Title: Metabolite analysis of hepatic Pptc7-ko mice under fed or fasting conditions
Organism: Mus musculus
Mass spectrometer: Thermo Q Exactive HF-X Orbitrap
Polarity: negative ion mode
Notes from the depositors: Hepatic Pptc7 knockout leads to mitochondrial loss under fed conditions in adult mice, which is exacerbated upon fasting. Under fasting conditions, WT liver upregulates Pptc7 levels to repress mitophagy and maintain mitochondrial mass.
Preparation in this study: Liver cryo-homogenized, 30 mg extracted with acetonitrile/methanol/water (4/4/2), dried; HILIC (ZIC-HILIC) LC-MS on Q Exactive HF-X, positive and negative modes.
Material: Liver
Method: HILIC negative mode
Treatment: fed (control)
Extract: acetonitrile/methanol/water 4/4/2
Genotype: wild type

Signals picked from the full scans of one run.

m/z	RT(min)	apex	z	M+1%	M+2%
135.970	3.63	2.9e6	-	-	-
494.828	3.63	1.3e6	-	-	-
336.909	3.63	1.1e6	1	19	-
392.850	3.63	1.0e6	1	34	-
396.930	3.63	9.3e5	1	23	-
316.924	3.63	7.1e5	-	-	-
594.787	3.63	6.4e5	-	-	-
251.078	3.64	1.1e6	-	-	-
85.003	3.66	2.0e6	-	-	-
131.070	3.67	1.9e6	-	-	-
572.805	3.68	8.5e5	-	-	-
85.999	3.69	1.1e6	-	-	-
84.950	3.73	3.1e6	-	-	-
104.042	3.74	1.3e6	-	-	-
257.175	3.74	1.2e6	-	-	-
206.082	3.74	7.9e5	-	-	-
85.003	3.74	2.1e6	-	-	-
91.029	3.75	1.2e6	-	-	-
116.024	3.76	1.9e6	-	-	-
112.039	3.76	1.4e6	-	-	-
84.950	3.77	3.0e6	-	-	-
93.008	3.77	1.4e6	-	-	-
150.991	3.77	1.4e6	-	-	-
137.035	3.78	7.7e5	-	-	-
215.024	3.78	6.1e5	-	-	-
249.007	3.78	6.0e5	-	-	-
85.003	3.81	2.2e6	-	-	-
152.023	3.84	4.5e6	-	-	-
150.928	3.86	6.0e5	-	-	-
151.058	3.86	1.6e6	-	-	-
688.300	3.86	1.3e6	-	-	-
93.008	3.86	1.3e6	-	-	-
666.317	3.86	7.3e5	-	-	-
117.045	3.90	1.0e6	-	-	-
210.103	3.91	7.5e5	1	25	-
131.070	3.93	1.8e6	-	-	-
129.018	3.99	1.4e6	-	-	-
87.008	3.99	2.1e6	-	-	-
341.015	4.01	1.1e6	-	-	-
150.905	4.03	5.0e6	-	-	-
108.019	4.03	4.7e6	1	4	-
151.144	4.03	3.7e6	1	6	-
303.059	4.03	2.1e6	1	11	-
150.992	4.03	1.5e6	-	-	-
151.148	4.03	1.2e6	3	34	-
406.940	4.03	1.1e6	-	-	-
513.526	4.03	7.0e5	-	-	-
233.029	4.04	3.3e6	-	-	-
119.975	4.05	2.8e6	-	-	-
116.024	4.05	1.6e6	-	-	-
93.008	4.06	1.4e6	-	-	-
326.045	4.07	1.7e6	-	-	-
129.018	4.07	1.7e6	-	-	-
119.975	4.08	2.8e6	-	-	-
131.070	4.08	2.2e6	-	-	-
150.992	4.09	1.5e6	-	-	-
102.971	4.10	1.4e6	-	-	-
103.106	4.10	1.1e6	-	-	-
99.008	4.10	1.6e6	-	-	-
277.055	4.12	3.9e6	-	-	-
84.950	4.13	3.4e6	-	-	-
119.975	4.13	3.0e6	-	-	-
135.970	4.13	2.7e6	-	-	-
103.020	4.13	6.5e5	-	-	-
103.058	4.13	6.5e5	-	-	-
85.003	4.14	2.2e6	-	-	-
122.975	4.14	2.1e6	-	-	-
91.029	4.14	1.1e6	-	-	-
135.970	4.18	2.7e6	-	-	-
117.055	4.19	2.5e6	-	-	-
111.008	4.19	1.6e6	-	-	-
91.029	4.20	1.0e6	-	-	-
91.029	4.23	1.0e6	-	-	-
116.927	4.24	4.1e6	-	-	-
135.970	4.24	2.6e6	-	-	-
103.106	4.24	1.5e6	-	-	-
102.971	4.24	1.2e6	-	-	-
516.288	4.25	3.8e6	-	-	-
111.008	4.25	1.8e6	-	-	-
103.021	4.26	6.6e5	-	-	-
78.918	4.32	1.2e6	-	-	-
599.262	4.32	6.5e5	-	-	-
138.055	4.33	1.0e6	-	-	-
329.190	4.34	4.9e6	1	18	-
134.046	4.34	1.6e6	-	-	-
91.029	4.34	1.0e6	-	-	-
516.288	4.35	3.8e6	-	-	-
165.018	4.35	1.6e6	-	-	-
121.028	4.35	8.1e5	-	-	-
354.982	4.40	7.4e5	-	-	-
277.005	4.40	4.9e6	-	-	-
516.288	4.40	3.9e6	-	-	-
117.055	4.40	1.6e6	-	-	-
103.020	4.40	1.2e6	-	-	-
131.034	4.40	7.9e5	-	-	-
85.003	4.41	2.0e6	-	-	-
101.023	4.42	1.3e6	-	-	-
103.059	4.45	1.1e6	-	-	-
208.028	4.46	1.3e6	-	-	-
199.027	4.48	2.7e6	-	-	-
